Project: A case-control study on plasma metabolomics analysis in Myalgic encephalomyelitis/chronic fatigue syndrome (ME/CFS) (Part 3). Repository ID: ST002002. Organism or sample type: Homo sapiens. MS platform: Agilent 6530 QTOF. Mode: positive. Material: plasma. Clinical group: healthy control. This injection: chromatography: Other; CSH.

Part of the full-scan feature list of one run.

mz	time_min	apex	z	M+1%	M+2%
1049.958	12.31	2.2e4	1	75	33
121.120	12.31	1.9e4	-	-	-
1087.046	12.31	1.7e4	1	80	37
492.403	12.32	3.5e4	-	-	-
253.239	12.32	2.3e4	-	-	-
367.266	12.38	3.0e4	1	19	-
228.104	12.59	1.4e4	1	23	-
522.880	12.62	3.3e4	1	30	13
130.159	12.63	5.3e5	1	11	-
132.138	12.63	1.8e5	1	10	-
563.943	12.63	1.8e5	1	42	16
239.224	12.63	1.2e5	1	15	35
549.927	12.63	4.2e4	1	35	15
561.948	12.63	3.1e4	1	42	-
139.123	12.63	1.5e4	-	-	-
197.177	12.63	1.5e4	-	-	-
546.917	12.63	1.5e4	-	-	-
547.926	12.63	1.2e4	-	-	-
144.174	12.63	1.1e4	-	-	-
211.193	12.64	4.2e5	1	14	36
225.208	12.64	3.6e5	1	15	33
559.948	12.64	1.1e4	1	40	-
129.102	12.64	5.1e4	1	13	-
550.626	12.64	2.2e4	1	40	11
125.106	12.64	1.5e4	1	16	-
146.154	12.64	1.2e4	-	-	-
160.180	12.67	3.6e4	-	-	-
301.141	12.67	1.7e4	1	26	-
425.196	12.69	6.1e4	1	18	-
439.212	12.70	4.7e4	1	17	-
453.228	12.71	1.2e4	1	21	-
122.060	12.77	1.3e4	-	-	-
122.066	12.85	1.3e4	-	-	-
122.063	12.90	1.3e4	-	-	-
125.986	12.93	1.2e4	-	-	-
122.066	13.12	1.4e4	-	-	-
122.064	13.26	1.5e4	-	-	-
550.627	13.51	1.1e4	-	-	-
122.063	13.60	1.5e4	-	-	-
122.065	13.85	1.4e4	-	-	-
